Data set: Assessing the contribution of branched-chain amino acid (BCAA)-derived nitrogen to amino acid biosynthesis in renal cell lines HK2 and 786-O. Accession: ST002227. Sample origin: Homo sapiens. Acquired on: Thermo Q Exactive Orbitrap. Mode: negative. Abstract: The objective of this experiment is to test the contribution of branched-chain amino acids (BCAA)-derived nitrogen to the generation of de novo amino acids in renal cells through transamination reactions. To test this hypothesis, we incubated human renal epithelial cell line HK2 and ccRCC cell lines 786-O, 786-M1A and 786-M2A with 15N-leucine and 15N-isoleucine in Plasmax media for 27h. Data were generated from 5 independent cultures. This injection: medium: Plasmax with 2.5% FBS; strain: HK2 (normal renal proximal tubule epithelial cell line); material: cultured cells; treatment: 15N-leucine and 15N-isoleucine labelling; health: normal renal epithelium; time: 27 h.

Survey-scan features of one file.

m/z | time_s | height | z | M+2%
91.022 | 444 | 2.0e6 | - | -
134.894 | 445 | 3.2e6 | - | -
183.082 | 445 | 1.3e6 | 1 | -
157.123 | 445 | 1.1e6 | - | -
115.076 | 449 | 2.3e6 | - | -
169.833 | 451 | 5.5e6 | - | -
167.836 | 451 | 4.2e6 | - | -
171.831 | 451 | 2.7e6 | - | -
93.034 | 451 | 2.0e6 | - | -
87.045 | 451 | 1.4e6 | - | -
167.020 | 452 | 2.1e7 | 1 | 1
183.082 | 452 | 2.7e6 | 1 | -
92.928 | 452 | 1.6e6 | - | -
114.056 | 452 | 1.3e6 | 1 | -
146.045 | 452 | 1.2e6 | - | -
94.925 | 452 | 1.2e6 | - | -
87.045 | 456 | 1.5e6 | - | -
91.022 | 457 | 2.2e6 | - | -
94.980 | 459 | 5.4e6 | - | -
115.076 | 460 | 2.2e6 | - | -
157.123 | 462 | 1.1e6 | - | -
94.980 | 464 | 5.4e6 | - | -
143.107 | 464 | 1.3e6 | - | -
217.048 | 466 | 9.7e6 | 1 | 35
91.022 | 467 | 2.2e6 | - | -
102.056 | 469 | 1.7e6 | - | -
181.071 | 470 | 4.6e6 | 1 | 1
94.980 | 471 | 5.7e6 | - | -
87.045 | 476 | 1.5e6 | - | -
91.022 | 480 | 2.1e6 | - | -
94.980 | 488 | 5.9e6 | - | -
245.042 | 488 | 5.0e6 | - | -
94.980 | 490 | 6.1e6 | - | -
166.054 | 490 | 1.8e6 | - | -
91.022 | 495 | 2.2e6 | - | -
157.123 | 497 | 1.1e6 | - | -
172.957 | 501 | 3.6e6 | - | -
123.902 | 502 | 1.9e6 | - | -
87.045 | 503 | 1.5e6 | - | -
91.022 | 506 | 2.3e6 | - | -
195.050 | 508 | 9.9e6 | 1 | 1
94.980 | 517 | 6.3e6 | - | -
91.022 | 517 | 2.3e6 | - | -
87.045 | 519 | 1.5e6 | - | -
172.957 | 524 | 2.3e6 | - | -
87.045 | 524 | 1.4e6 | - | -
91.022 | 525 | 2.3e6 | - | -
115.076 | 527 | 2.2e6 | - | -
259.090 | 527 | 1.7e6 | 1 | -
93.034 | 529 | 2.2e6 | - | -
100.985 | 529 | 1.3e6 | - | -
118.051 | 530 | 3.0e7 | 1 | 1
298.113 | 530 | 1.8e7 | 1 | 2
292.015 | 530 | 2.6e6 | - | -
87.045 | 530 | 1.5e6 | - | -
124.007 | 531 | 2.9e7 | - | -
100.985 | 534 | 1.3e6 | - | -
87.045 | 535 | 1.5e6 | - | -
115.076 | 536 | 2.3e6 | - | -
124.007 | 541 | 8.7e7 | 1 | 4
91.022 | 541 | 2.4e6 | 1 | -
249.021 | 541 | 1.5e6 | 1 | 10
143.107 | 541 | 1.3e6 | - | -
297.972 | 542 | 2.2e6 | - | -
304.070 | 545 | 4.7e6 | 1 | 5
271.003 | 545 | 3.7e6 | - | -
87.045 | 548 | 1.5e6 | - | -
91.022 | 549 | 2.4e6 | - | -
93.034 | 549 | 2.1e6 | - | -
94.980 | 553 | 7.4e6 | - | -
88.040 | 554 | 1.7e6 | 1 | -
88.040 | 556 | 6.8e6 | 1 | -
242.051 | 556 | 1.4e6 | - | -
179.055 | 558 | 1.5e6 | 1 | -
130.050 | 559 | 3.7e6 | 1 | -
310.114 | 560 | 1.5e6 | 1 | 3
154.947 | 561 | 1.3e6 | - | -
237.124 | 563 | 2.8e6 | 1 | -
115.076 | 563 | 2.3e6 | - | -
143.107 | 564 | 1.4e6 | - | -
88.040 | 565 | 2.5e7 | 1 | -
215.032 | 565 | 9.6e6 | 1 | 37
134.894 | 565 | 4.1e6 | - | -
132.867 | 565 | 2.4e6 | - | -
208.934 | 565 | 2.1e6 | - | -
96.969 | 565 | 1.7e6 | - | -
134.864 | 565 | 1.4e6 | - | -
101.060 | 567 | 2.4e6 | - | -
91.022 | 567 | 2.3e6 | - | -
115.076 | 567 | 2.1e6 | - | -
89.037 | 567 | 1.9e6 | 1 | -
88.040 | 568 | 2.4e7 | 1 | -
94.980 | 568 | 1.1e7 | - | -
334.125 | 568 | 2.1e6 | - | -
130.062 | 569 | 9.0e6 | 1 | -
283.113 | 569 | 2.1e6 | 1 | -
152.044 | 569 | 1.3e6 | - | -
154.062 | 570 | 3.7e7 | 1 | 1
307.113 | 570 | 1.1e6 | 1 | -
171.006 | 571 | 8.3e6 | 1 | -
387.164 | 573 | 1.6e6 | 1 | 3
288.119 | 573 | 1.5e6 | 1 | -
115.076 | 574 | 2.4e6 | - | -
91.022 | 575 | 2.5e6 | - | -
123.902 | 575 | 2.2e6 | - | -
93.034 | 575 | 2.1e6 | - | -
318.095 | 576 | 1.5e7 | 1 | 2
171.006 | 576 | 9.2e6 | - | -
256.095 | 576 | 2.1e6 | 1 | -
197.021 | 576 | 1.7e6 | 1 | -
87.045 | 578 | 1.5e6 | - | -
88.040 | 579 | 7.7e6 | - | -
115.076 | 579 | 2.2e6 | - | -
115.076 | 584 | 2.2e6 | - | -
154.947 | 585 | 1.3e6 | - | -
172.957 | 589 | 6.7e6 | - | -
115.076 | 589 | 2.3e6 | - | -
93.034 | 589 | 2.1e6 | - | -
154.947 | 590 | 1.3e6 | - | -
157.123 | 595 | 1.1e6 | - | -
87.045 | 600 | 1.5e6 | - | -
143.107 | 600 | 1.3e6 | - | -
115.076 | 602 | 2.2e6 | - | -
145.061 | 604 | 1.6e7 | 1 | 1
94.980 | 604 | 8.7e6 | - | -
146.058 | 605 | 1.2e6 | 1 | -
131.046 | 608 | 8.0e6 | 1 | 1
88.040 | 613 | 1.3e6 | - | -
154.947 | 614 | 1.4e6 | - | -
172.957 | 615 | 7.5e6 | - | -
194.905 | 615 | 1.8e6 | - | -
115.076 | 619 | 2.1e6 | - | -
172.957 | 621 | 8.0e6 | - | -
232.924 | 621 | 1.8e6 | - | -
100.985 | 621 | 1.5e6 | - | -
94.980 | 622 | 8.2e6 | - | -
154.947 | 622 | 1.5e6 | - | -
161.045 | 623 | 2.3e6 | 1 | -
104.035 | 624 | 3.8e6 | 1 | -
115.076 | 624 | 2.3e6 | - | -
278.000 | 624 | 1.3e6 | - | -
146.045 | 627 | 3.3e7 | - | -
218.066 | 627 | 3.3e6 | 1 | -
147.042 | 628 | 1.8e7 | - | -
129.032 | 629 | 1.7e6 | - | -
306.076 | 630 | 2.5e8 | 1 | 4
307.072 | 630 | 4.4e7 | - | -
613.159 | 630 | 3.5e6 | 1 | 24
328.058 | 630 | 3.5e6 | 1 | 6
152.534 | 630 | 2.7e6 | 2 | -
272.088 | 630 | 1.9e6 | 1 | -
148.046 | 632 | 2.4e6 | - | -
309.068 | 632 | 2.0e6 | 1 | -
188.056 | 633 | 1.2e7 | 1 | -
189.053 | 634 | 2.4e6 | 1 | -
146.045 | 637 | 2.8e8 | 1 | 1
103.053 | 637 | 4.8e6 | 1 | -
91.022 | 637 | 2.6e6 | - | -
101.060 | 637 | 2.2e6 | 1 | 47
169.024 | 637 | 1.2e6 | - | -
147.042 | 638 | 6.6e7 | 1 | 1
128.035 | 638 | 2.3e7 | 1 | 1
102.056 | 638 | 2.2e7 | 1 | 1
129.032 | 638 | 5.5e6 | 1 | -
115.076 | 638 | 2.3e6 | - | -
231.061 | 638 | 2.0e6 | 1 | -
168.027 | 639 | 5.6e6 | - | -
315.080 | 639 | 2.8e6 | - | -
662.101 | 642 | 1.1e7 | 1 | 8
540.052 | 642 | 3.3e6 | 1 | 6
87.045 | 643 | 1.5e6 | - | -
157.123 | 643 | 1.2e6 | - | -
214.048 | 644 | 3.0e7 | 1 | 1
261.072 | 644 | 1.7e6 | 1 | -
129.032 | 646 | 2.3e6 | - | -
101.060 | 646 | 2.3e6 | - | -
130.050 | 647 | 1.8e6 | - | -
101.060 | 651 | 2.4e6 | - | -
115.076 | 651 | 2.2e6 | 1 | -
100.985 | 651 | 1.5e6 | - | -
114.019 | 652 | 1.7e6 | - | -
143.107 | 652 | 1.3e6 | - | -
87.045 | 654 | 1.7e6 | - | -
174.040 | 656 | 2.1e8 | 1 | 1
175.037 | 656 | 3.8e7 | 1 | 1
130.050 | 656 | 8.0e6 | 1 | 2
114.019 | 656 | 2.1e6 | - | -
131.048 | 656 | 1.5e6 | 1 | -
132.030 | 657 | 5.3e7 | 1 | 1
133.027 | 657 | 1.2e7 | 1 | 1
88.040 | 657 | 3.1e6 | 1 | -
93.034 | 657 | 2.2e6 | - | -
154.012 | 657 | 2.2e6 | 1 | -
115.003 | 657 | 1.7e6 | - | -
287.049 | 657 | 1.5e6 | 1 | -
91.022 | 658 | 2.7e6 | - | -
131.082 | 658 | 1.6e6 | 1 | -
174.049 | 658 | 1.3e6 | - | -
174.087 | 659 | 2.0e6 | 1 | -
101.060 | 661 | 2.5e6 | - | -
115.076 | 661 | 2.3e6 | - | -
87.045 | 661 | 1.5e6 | - | -
134.894 | 663 | 7.0e6 | - | -
100.985 | 663 | 2.2e6 | - | -
611.143 | 663 | 1.7e6 | - | -
168.027 | 663 | 1.4e6 | - | -
172.957 | 666 | 2.3e6 | - | -
182.058 | 671 | 3.0e6 | - | -
143.107 | 671 | 1.3e6 | - | -
94.980 | 673 | 9.5e6 | - | -
244.058 | 675 | 5.0e6 | 1 | -
96.969 | 675 | 4.0e6 | - | -
182.058 | 675 | 3.3e6 | 1 | -
117.019 | 679 | 3.2e6 | 1 | -
94.980 | 681 | 9.8e6 | - | -
172.957 | 681 | 7.2e6 | - | -
154.947 | 682 | 1.4e6 | - | -
147.029 | 685 | 8.3e6 | 1 | 1
129.019 | 685 | 1.4e6 | 1 | -
179.055 | 686 | 1.9e7 | - | -
145.014 | 686 | 1.2e7 | - | -
115.076 | 687 | 2.2e6 | - | -
87.045 | 687 | 1.6e6 | - | -
145.014 | 690 | 1.7e7 | - | -
93.034 | 690 | 2.1e6 | - | -
179.055 | 691 | 3.8e7 | 1 | 1
161.045 | 691 | 1.4e6 | 1 | 1
242.051 | 691 | 1.1e6 | 1 | -
359.119 | 692 | 2.3e6 | 1 | 3
101.024 | 695 | 4.7e6 | 1 | 1
146.045 | 695 | 2.7e6 | - | -
115.076 | 695 | 2.1e6 | - | -
168.990 | 695 | 1.6e6 | 1 | -
91.022 | 696 | 2.5e6 | - | -
302.533 | 697 | 1.1e6 | 2 | -
606.073 | 699 | 1.7e7 | 1 | 7
96.969 | 699 | 5.0e6 | - | -
246.967 | 699 | 1.6e6 | - | -
324.945 | 699 | 1.1e6 | 1 | 7
210.028 | 700 | 2.1e7 | 1 | 1
232.010 | 700 | 2.3e6 | 1 | -
78.959 | 700 | 1.9e6 | - | -
191.019 | 700 | 1.3e6 | 1 | 4
421.063 | 700 | 1.3e6 | 1 | -
192.017 | 701 | 1.5e6 | 1 | -
172.957 | 707 | 8.9e6 | - | -
179.055 | 707 | 6.0e6 | - | -
154.947 | 707 | 1.7e6 | - | -
134.894 | 709 | 1.2e7 | - | -
194.905 | 709 | 9.7e6 | - | -
116.928 | 709 | 4.0e6 | - | -
100.985 | 709 | 2.2e6 | - | -
90.971 | 709 | 1.8e6 | - | -
272.882 | 709 | 1.5e6 | - | -
195.905 | 709 | 1.5e6 | 1 | 3
215.032 | 709 | 1.2e6 | - | -
94.980 | 711 | 8.9e6 | - | -
232.924 | 711 | 1.6e6 | - | -
333.058 | 714 | 1.0e7 | 1 | 2
115.076 | 715 | 2.2e6 | - | -
133.014 | 716 | 1.8e8 | - | -
90.971 | 719 | 1.9e6 | - | -
133.014 | 720 | 2.3e8 | 1 | 1
115.003 | 720 | 1.8e7 | 1 | 1
89.024 | 720 | 1.3e6 | - | -
96.969 | 721 | 1.3e7 | - | -
101.060 | 721 | 2.4e6 | - | -
275.021 | 721 | 1.9e6 | 1 | -
140.011 | 722 | 5.0e6 | 1 | -
78.959 | 724 | 3.2e6 | - | -
143.107 | 724 | 1.2e6 | - | -
96.960 | 725 | 5.6e6 | - | -
91.022 | 725 | 2.5e6 | 1 | 4
230.990 | 725 | 1.5e6 | 1 | -
78.959 | 726 | 7.0e6 | - | -
115.076 | 727 | 2.2e6 | - | -
96.967 | 727 | 1.9e6 | - | -
221.059 | 727 | 1.8e6 | 1 | 6
194.936 | 729 | 1.9e6 | - | -
96.960 | 731 | 6.1e6 | - | -
426.021 | 731 | 1.5e6 | - | -
100.985 | 731 | 1.2e6 | - | -
158.925 | 733 | 1.8e6 | - | -
314.879 | 733 | 1.1e6 | - | -
96.969 | 734 | 1.3e8 | 1 | 1
176.935 | 734 | 3.9e7 | 1 | 2
78.959 | 734 | 9.8e6 | - | -
254.912 | 734 | 6.2e6 | - | -
174.946 | 734 | 5.6e6 | - | -
216.928 | 734 | 3.9e6 | - | -
414.845 | 734 | 2.7e6 | - | -
334.879 | 734 | 2.6e6 | 1 | 4
512.821 | 734 | 2.4e6 | - | -
314.905 | 734 | 2.2e6 | - | -
236.902 | 734 | 1.4e6 | - | -
194.946 | 736 | 7.5e7 | 1 | 2
292.923 | 736 | 1.8e7 | - | -
390.900 | 736 | 1.9e6 | - | -
412.881 | 736 | 1.6e6 | - | -
143.107 | 736 | 1.3e6 | - | -
96.969 | 738 | 1.3e8 | 1 | 1
445.052 | 738 | 1.4e6 | 1 | -
115.076 | 740 | 2.2e6 | - | -
118.951 | 741 | 1.4e6 | - | -
194.936 | 743 | 2.4e6 | - | -
100.985 | 743 | 1.3e6 | - | -
87.045 | 744 | 1.5e6 | - | -
94.980 | 745 | 4.4e6 | - | -
91.022 | 745 | 2.5e6 | - | -
168.990 | 745 | 1.6e6 | - | -
565.046 | 748 | 1.1e7 | 1 | 7
96.960 | 748 | 1.0e7 | - | -
100.985 | 750 | 1.4e6 | - | -
143.107 | 752 | 1.2e6 | - | -
96.960 | 753 | 1.4e7 | - | -
174.946 | 754 | 3.8e6 | - | -
93.034 | 754 | 2.1e6 | - | -
101.060 | 755 | 2.3e6 | - | -
143.107 | 758 | 1.3e6 | - | -
115.076 | 759 | 2.2e6 | - | -
87.045 | 759 | 1.5e6 | - | -
96.969 | 763 | 5.7e7 | - | -
91.022 | 763 | 2.4e6 | - | -
96.960 | 765 | 1.8e7 | - | -
90.971 | 767 | 1.5e6 | - | -
100.985 | 768 | 1.7e6 | - | -
91.022 | 769 | 2.5e6 | - | -
178.884 | 770 | 1.9e6 | - | -
87.045 | 770 | 1.6e6 | - | -
285.072 | 770 | 1.5e6 | 1 | 2
402.056 | 770 | 1.2e6 | 1 | -
303.083 | 772 | 9.3e6 | 1 | 3
401.059 | 772 | 4.7e6 | - | -
304.079 | 772 | 2.2e6 | 1 | -
401.049 | 772 | 1.7e6 | - | -
196.894 | 774 | 1.7e7 | - | -
96.969 | 775 | 3.6e7 | - | -
94.980 | 775 | 4.7e6 | - | -
115.076 | 775 | 2.2e6 | - | -
197.894 | 778 | 1.8e6 | - | -
94.980 | 779 | 4.6e6 | - | -
100.985 | 779 | 1.8e6 | - | -
174.946 | 779 | 1.7e6 | - | -
96.960 | 780 | 1.1e7 | - | -
184.985 | 782 | 2.6e6 | 1 | 2
173.008 | 783 | 2.3e6 | - | -
96.969 | 785 | 2.7e7 | - | -
91.022 | 785 | 2.4e6 | - | -
96.960 | 787 | 2.0e7 | 1 | 5
194.936 | 788 | 4.6e6 | - | -
87.045 | 788 | 1.5e6 | - | -
173.008 | 790 | 5.0e6 | 1 | 2
129.019 | 790 | 2.2e6 | 1 | -
100.985 | 790 | 1.7e6 | - | -
78.959 | 792 | 2.4e6 | - | -
505.987 | 793 | 5.4e6 | - | -
166.974 | 793 | 1.9e6 | 1 | -
96.969 | 797 | 1.9e7 | - | -
506.985 | 797 | 1.3e6 | 1 | -
274.872 | 798 | 1.2e6 | - | -
91.022 | 801 | 2.4e6 | - | -
96.960 | 803 | 3.4e6 | - | -
115.076 | 806 | 2.2e6 | - | -
111.008 | 807 | 1.6e6 | - | -
87.045 | 811 | 1.4e6 | - | -
100.985 | 812 | 1.9e6 | - | -
191.019 | 815 | 8.3e7 | 1 | 1
94.980 | 815 | 5.2e6 | - | -
111.008 | 815 | 4.0e6 | 1 | -
78.959 | 815 | 1.1e6 | - | -
87.045 | 816 | 1.4e6 | - | -
115.076 | 817 | 2.2e6 | - | -
143.107 | 821 | 1.2e6 | - | -
87.045 | 826 | 1.5e6 | - | -
94.980 | 828 | 5.2e6 | 1 | -
90.971 | 831 | 2.6e6 | - | -
153.066 | 833 | 2.0e6 | 1 | -
482.960 | 836 | 1.5e6 | - | -
91.022 | 838 | 2.4e6 | - | -
94.980 | 849 | 5.1e6 | - | -
94.980 | 851 | 5.1e6 | - | -
90.971 | 852 | 2.6e6 | - | -
172.957 | 855 | 1.5e6 | - | -
172.957 | 860 | 1.7e6 | - | -
91.022 | 866 | 2.3e6 | - | -
172.957 | 866 | 1.8e6 | - | -
115.076 | 869 | 2.0e6 | - | -
172.957 | 872 | 2.0e6 | - | -
94.980 | 877 | 5.7e6 | - | -
115.076 | 877 | 2.0e6 | - | -
302.051 | 881 | 2.0e6 | 1 | -
272.882 | 881 | 1.8e6 | - | -
321.058 | 881 | 1.2e6 | 1 | 3
320.061 | 882 | 9.2e6 | 1 | 2
194.905 | 882 | 8.8e6 | - | -
195.905 | 882 | 1.4e6 | - | -
116.928 | 883 | 3.0e6 | - | -
91.022 | 883 | 2.4e6 | - | -
172.957 | 883 | 2.2e6 | - | -
115.076 | 885 | 2.0e6 | - | -
